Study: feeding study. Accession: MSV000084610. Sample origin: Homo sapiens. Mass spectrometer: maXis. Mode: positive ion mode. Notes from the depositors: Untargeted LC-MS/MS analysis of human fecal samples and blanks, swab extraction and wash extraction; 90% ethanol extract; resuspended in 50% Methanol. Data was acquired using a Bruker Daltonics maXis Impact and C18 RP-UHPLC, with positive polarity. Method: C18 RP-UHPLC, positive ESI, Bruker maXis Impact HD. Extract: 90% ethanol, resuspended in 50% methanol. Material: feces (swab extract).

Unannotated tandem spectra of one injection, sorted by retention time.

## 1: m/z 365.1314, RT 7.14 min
BEGIN PEAKS
	123.0786/25
	143.0832/21
	155.0849/31
	169.1001/33
	170.1058/40
	171.1142/31
	211.1454/84
	283.2404/36
	297.2555/20
	365.1325/100
END PEAKS

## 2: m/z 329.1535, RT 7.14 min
BEGIN PEAKS
	79.0534/33
	95.0827/29
	109.0652/28
	109.0998/33
	111.0780/31
	121.1036/30
	123.0788/100
	179.1051/28
	183.0611/52
	312.3239/64
END PEAKS

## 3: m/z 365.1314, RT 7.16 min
BEGIN PEAKS
	97.0634/6
	123.0791/6
	137.0565/12
	147.1136/8
	177.0891/5
	211.1444/7
	237.1050/6
	307.1512/10
	363.1766/5
	365.1306/100
END PEAKS

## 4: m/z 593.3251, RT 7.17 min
BEGIN PEAKS
	180.0998/36
	181.1030/4
	301.1508/100
	302.1540/19
	303.1611/4
	466.2277/3
END PEAKS

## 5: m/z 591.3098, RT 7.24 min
BEGIN PEAKS
	180.0997/35
	181.1024/4
	299.1353/4
	301.1514/100
	302.1541/18
	303.1660/16
	304.1711/3
	466.2287/9
	467.2313/3
END PEAKS

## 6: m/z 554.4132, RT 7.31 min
BEGIN PEAKS
	123.0395/20
	123.0789/10
	126.0531/26
	133.0873/10
	137.0556/10
	144.0629/100
	145.0666/11
	177.0870/10
	195.0972/10
	311.1430/10
END PEAKS

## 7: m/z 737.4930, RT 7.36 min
BEGIN PEAKS
	123.0398/5
	123.0787/3
	195.0984/3
	209.0782/4
	223.0943/2
	237.1057/3
	341.2769/3
	359.2906/8
	735.4719/2
	737.4916/100
END PEAKS

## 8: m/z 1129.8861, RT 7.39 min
BEGIN PEAKS
	149.1310/3
	195.1357/3
	249.1823/3
	263.1976/3
	323.2697/5
	341.2802/14
	342.2834/4
	359.2904/100
	360.2937/26
	361.2968/4
END PEAKS

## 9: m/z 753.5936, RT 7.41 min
BEGIN PEAKS
	135.1153/9
	149.1309/12
	163.1464/10
	195.1358/11
	249.1821/9
	263.1980/8
	323.2693/12
	341.2796/18
	359.2903/100
	360.2940/27
END PEAKS

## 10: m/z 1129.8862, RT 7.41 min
BEGIN PEAKS
	169.1209/3
	177.1617/3
	195.1358/3
	249.1817/3
	323.2700/5
	341.2803/14
	342.2844/3
	359.2906/100
	360.2936/26
	361.2977/3
END PEAKS

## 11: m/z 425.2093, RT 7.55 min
BEGIN PEAKS
	95.0823/16
	121.0614/17
	121.0979/21
	123.0411/33
	123.0792/32
	149.0947/100
	179.1052/24
	193.0805/28
	195.0969/19
	237.1094/26
END PEAKS

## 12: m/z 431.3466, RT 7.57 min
BEGIN PEAKS
	95.0846/4
	123.0795/6
	149.0942/13
	151.0737/100
	152.0772/10
	177.0889/13
	191.1040/41
	192.1088/4
	205.1200/14
	429.3138/47
END PEAKS

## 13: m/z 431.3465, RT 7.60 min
BEGIN PEAKS
	123.0791/10
	135.0794/4
	149.0950/18
	151.0737/100
	152.0785/12
	177.0890/13
	191.1041/42
	205.1207/16
	206.1237/5
	429.3134/61
END PEAKS

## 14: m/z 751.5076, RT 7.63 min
BEGIN PEAKS
	123.0404/1
	137.0567/2
	179.1036/1
	181.0809/1
	193.0816/1
	195.0987/1
	197.0765/2
	267.1170/1
	329.1554/1
	751.5082/100
END PEAKS

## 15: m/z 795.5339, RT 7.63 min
BEGIN PEAKS
	123.0405/2
	123.0789/1
	133.0865/1
	137.0563/2
	195.0963/1
	197.0759/1
	255.1194/2
	403.1891/1
	793.3969/1
	795.5340/100
END PEAKS

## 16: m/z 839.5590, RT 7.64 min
BEGIN PEAKS
	97.0625/1
	123.0387/2
	123.0789/2
	195.0960/1
	197.0768/2
	211.0927/1
	237.1068/2
	253.1005/1
	295.1479/1
	839.5588/100
END PEAKS

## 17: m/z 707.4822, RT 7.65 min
BEGIN PEAKS
	123.0400/1
	123.0805/1
	137.0566/1
	197.0757/1
	209.0781/1
	309.1582/1
	705.3467/1
	705.4714/1
	707.4821/100
END PEAKS

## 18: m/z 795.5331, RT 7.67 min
BEGIN PEAKS
	97.0636/1
	123.0396/1
	123.0779/1
	137.0564/1
	195.0972/1
	197.0758/1
	209.0757/1
	211.0918/1
	267.1158/1
	795.5330/100
END PEAKS

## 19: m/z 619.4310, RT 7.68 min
BEGIN PEAKS
	331.9501/2
	393.9671/2
	413.9718/2
	415.9690/3
	455.9822/3
	475.9903/3
	477.9838/6
	539.9998/17
	558.0093/5
	619.4313/100
END PEAKS

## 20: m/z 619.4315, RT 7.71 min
BEGIN PEAKS
	331.9489/2
	393.9658/3
	413.9735/2
	415.9680/2
	455.9820/3
	475.9872/2
	477.9839/5
	539.9998/15
	558.0087/5
	619.4313/100
END PEAKS

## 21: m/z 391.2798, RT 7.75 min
BEGIN PEAKS
	109.0635/9
	137.0578/100
	138.0615/9
	151.0729/5
	161.0949/4
	163.0745/14
	177.0888/52
	178.0915/6
	191.1043/23
	373.2686/4
END PEAKS

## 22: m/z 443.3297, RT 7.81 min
BEGIN PEAKS
	95.0846/1
	97.0631/1
	109.0997/1
	123.0804/1
	137.0943/2
	149.0948/1
	151.0730/1
	165.0890/29
	166.0921/2
	443.3292/100
END PEAKS

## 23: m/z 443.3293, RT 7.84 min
BEGIN PEAKS
	109.1001/1
	121.0618/1
	123.0397/2
	123.0787/1
	123.1167/1
	137.0944/2
	149.0947/1
	165.0892/28
	166.0945/3
	443.3294/100
END PEAKS

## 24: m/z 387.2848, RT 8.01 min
BEGIN PEAKS
	123.0804/16
	135.0792/20
	151.0744/32
	175.1104/24
	177.0885/26
	183.0618/13
	191.1049/100
	192.1082/16
	205.1217/28
	255.1180/24
END PEAKS

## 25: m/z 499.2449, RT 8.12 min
BEGIN PEAKS
	123.0399/100
	137.0557/52
	181.0820/55
	197.0770/45
	209.0750/56
	223.0923/43
	237.1083/53
	251.1207/64
	255.1205/40
	309.1635/38
END PEAKS

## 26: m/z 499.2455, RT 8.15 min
BEGIN PEAKS
	123.0411/100
	123.0800/74
	137.0570/45
	177.0871/38
	179.1030/39
	181.0811/51
	197.0764/39
	235.1281/50
	237.1068/73
	267.1175/41
END PEAKS

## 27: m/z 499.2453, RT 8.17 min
BEGIN PEAKS
	121.0625/32
	123.0402/100
	123.0787/64
	137.0573/49
	179.0666/45
	181.0815/52
	195.0961/52
	223.0924/49
	237.1049/65
	255.1195/34
END PEAKS

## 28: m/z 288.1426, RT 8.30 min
BEGIN PEAKS
	131.0342/28
	147.0636/40
	149.0435/27
	171.0462/33
	173.0252/47
	173.0626/98
	174.0617/19
	175.0407/100
	187.0407/63
	189.0559/45
END PEAKS

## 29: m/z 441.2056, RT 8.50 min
BEGIN PEAKS
	121.1009/15
	123.0406/26
	123.0799/18
	149.0946/100
	181.0826/19
	196.0500/16
	197.0765/13
	209.0765/20
	235.1297/13
	237.1081/23
END PEAKS

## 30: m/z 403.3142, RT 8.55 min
BEGIN PEAKS
	97.0638/11
	111.0790/14
	123.0412/13
	123.0787/16
	137.0546/14
	137.0956/11
	177.0883/11
	211.0911/10
	255.1161/11
	403.3133/100
END PEAKS

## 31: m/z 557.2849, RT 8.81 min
BEGIN PEAKS
	97.0632/33
	123.0401/100
	123.0795/34
	137.0571/44
	181.0816/62
	197.0770/43
	209.0750/37
	237.1082/56
	255.1186/35
	295.1520/30
END PEAKS

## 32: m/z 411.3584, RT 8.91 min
BEGIN PEAKS
	95.0843/16
	109.1000/18
	119.0843/12
	123.0418/20
	123.0810/15
	137.0948/15
	149.0948/100
	150.0973/11
	209.0763/22
	223.0928/18
END PEAKS

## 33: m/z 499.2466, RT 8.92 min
BEGIN PEAKS
	123.0407/100
	123.0785/34
	137.0565/34
	179.1033/33
	181.0811/63
	195.0984/33
	209.0786/38
	237.1087/65
	255.1174/50
	295.1503/31
END PEAKS

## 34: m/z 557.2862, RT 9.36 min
BEGIN PEAKS
	123.0404/100
	123.0788/44
	137.0562/46
	181.0809/59
	193.0823/39
	195.0987/43
	197.0782/53
	237.1102/58
	295.1486/47
	311.1451/41
END PEAKS

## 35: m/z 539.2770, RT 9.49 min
BEGIN PEAKS
	123.0404/100
	137.0573/51
	179.0664/38
	181.0814/54
	193.0828/40
	237.1092/40
	256.2622/35
	279.1157/38
	295.1135/47
	295.1504/55
END PEAKS

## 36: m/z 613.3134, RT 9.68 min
BEGIN PEAKS
	123.0407/100
	123.0801/61
	137.0562/49
	181.0829/63
	237.1088/66
	251.1252/49
	309.1647/54
	311.1459/57
	329.1542/65
	341.1541/62
END PEAKS

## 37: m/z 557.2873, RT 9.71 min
BEGIN PEAKS
	123.0411/100
	137.0564/39
	181.0823/97
	195.0981/48
	197.0768/61
	209.0780/57
	237.1073/58
	253.1024/39
	255.1193/53
	295.1515/45
END PEAKS

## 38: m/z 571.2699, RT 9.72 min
BEGIN PEAKS
	123.0403/100
	137.0564/53
	181.0828/70
	195.0993/50
	197.0768/43
	209.0773/44
	223.0935/43
	237.1089/54
	255.1195/42
	329.1548/58
END PEAKS

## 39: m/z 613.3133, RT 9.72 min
BEGIN PEAKS
	123.0406/95
	137.0553/55
	181.0835/65
	197.0783/50
	209.0785/56
	255.1173/58
	295.1496/49
	311.1412/66
	329.1553/100
	611.3047/54
END PEAKS

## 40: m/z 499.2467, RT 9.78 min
BEGIN PEAKS
	123.0409/100
	123.0796/65
	137.0569/48
	179.1042/57
	181.0829/83
	193.0842/52
	195.0981/54
	197.0765/43
	237.1075/66
	255.1190/70
END PEAKS

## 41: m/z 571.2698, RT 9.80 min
BEGIN PEAKS
	123.0412/100
	137.0566/60
	181.0818/59
	197.0773/41
	209.0775/44
	237.1089/43
	255.1198/40
	295.1497/44
	311.1450/40
	329.1555/47
END PEAKS

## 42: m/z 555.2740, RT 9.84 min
BEGIN PEAKS
	123.0408/100
	137.0563/48
	181.0823/67
	195.0985/56
	209.0780/57
	211.0940/43
	237.1085/56
	295.1133/46
	295.1501/69
	311.1423/50
END PEAKS

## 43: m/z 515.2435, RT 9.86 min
BEGIN PEAKS
	123.0412/100
	123.0789/57
	137.0562/36
	181.0823/69
	195.0968/41
	197.0768/49
	209.0781/58
	237.1089/55
	255.1190/42
	267.1179/42
END PEAKS

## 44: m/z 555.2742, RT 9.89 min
BEGIN PEAKS
	123.0414/100
	123.0797/52
	195.0979/61
	197.0769/60
	237.1080/65
	251.1237/44
	267.1198/40
	295.1490/61
	313.1602/40
	555.2729/43
END PEAKS

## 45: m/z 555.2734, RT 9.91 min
BEGIN PEAKS
	123.0410/100
	123.0789/61
	181.0829/66
	195.0987/78
	197.0783/62
	223.0947/59
	237.1093/73
	255.1201/51
	295.1510/69
	311.1451/67
END PEAKS

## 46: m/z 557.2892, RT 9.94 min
BEGIN PEAKS
	123.0412/100
	123.0799/67
	137.0566/54
	181.0820/72
	193.0823/48
	195.0993/67
	209.0767/62
	223.0925/57
	237.1080/78
	295.1510/49
END PEAKS

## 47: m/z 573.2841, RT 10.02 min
BEGIN PEAKS
	123.0409/94
	123.0801/52
	137.0570/57
	181.0823/75
	195.1003/44
	197.0778/75
	237.1098/65
	255.1180/65
	329.1555/100
	571.4658/76
END PEAKS

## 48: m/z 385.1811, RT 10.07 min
BEGIN PEAKS
	121.0622/27
	121.1005/22
	123.0402/69
	123.0803/64
	139.0733/21
	179.0656/30
	181.0832/43
	183.0633/43
	237.1091/38
	255.1176/100
END PEAKS

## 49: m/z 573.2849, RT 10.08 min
BEGIN PEAKS
	123.0407/100
	123.0800/50
	137.0572/55
	181.0826/77
	195.0977/61
	197.0769/59
	237.1093/47
	255.1186/56
	329.1573/82
	571.4677/73
END PEAKS

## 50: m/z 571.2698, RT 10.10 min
BEGIN PEAKS
	123.0411/100
	123.0806/69
	137.0569/53
	181.0824/56
	197.0775/81
	209.0771/48
	237.1075/55
	253.1035/45
	255.1189/54
	329.1568/68
END PEAKS

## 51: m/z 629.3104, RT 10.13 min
BEGIN PEAKS
	123.0411/96
	123.0788/45
	137.0576/46
	181.0827/74
	197.0779/68
	209.0777/49
	223.0931/45
	295.1493/53
	311.1437/54
	329.1552/100
END PEAKS

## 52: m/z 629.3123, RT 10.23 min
BEGIN PEAKS
	123.0398/56
	123.0795/34
	137.0561/33
	181.0811/41
	195.0984/34
	197.0776/38
	209.0763/36
	255.1194/41
	325.1606/40
	329.1567/100
END PEAKS

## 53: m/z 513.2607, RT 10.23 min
BEGIN PEAKS
	123.0406/100
	123.0805/53
	137.0570/39
	181.0815/37
	193.0836/49
	197.0784/38
	209.0780/63
	237.1085/56
	267.1186/63
	295.1498/40
END PEAKS

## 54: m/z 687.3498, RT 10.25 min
BEGIN PEAKS
	123.0413/100
	137.0568/52
	181.0827/64
	195.0969/55
	197.0779/61
	209.0775/77
	253.1032/52
	255.1213/50
	329.1550/87
	685.5372/48
END PEAKS

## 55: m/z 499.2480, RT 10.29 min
BEGIN PEAKS
	109.1004/50
	123.0409/100
	123.0797/83
	137.0560/53
	181.0833/62
	195.0983/57
	209.0762/45
	237.1091/67
	255.1183/57
	295.1514/48
END PEAKS

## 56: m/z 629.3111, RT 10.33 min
BEGIN PEAKS
	123.0412/63
	181.0822/49
	195.0982/47
	197.0776/45
	209.0778/45
	255.1179/43
	311.1450/43
	323.1449/49
	329.1558/100
	627.5266/45
END PEAKS

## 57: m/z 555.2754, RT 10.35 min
BEGIN PEAKS
	97.0651/47
	123.0409/100
	181.0831/64
	195.0987/63
	209.0774/50
	223.0939/51
	237.1087/75
	251.1225/57
	295.1494/56
	311.1447/56
END PEAKS

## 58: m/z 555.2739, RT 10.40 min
BEGIN PEAKS
	123.0422/100
	123.0809/64
	137.0569/57
	181.0835/64
	193.0824/44
	197.0783/54
	237.1094/59
	295.1502/68
	311.1454/59
	553.2909/50
END PEAKS

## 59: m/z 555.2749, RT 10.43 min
BEGIN PEAKS
	123.0417/100
	123.0793/61
	137.0570/64
	181.0827/84
	195.0973/55
	209.0775/63
	237.1089/66
	295.1511/63
	311.1468/54
	553.2914/45
END PEAKS

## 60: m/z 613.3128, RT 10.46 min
BEGIN PEAKS
	123.0408/96
	123.0797/69
	137.0572/70
	197.0778/57
	209.0790/59
	237.1080/56
	295.1497/72
	311.1456/58
	323.1442/61
	329.1543/100
END PEAKS
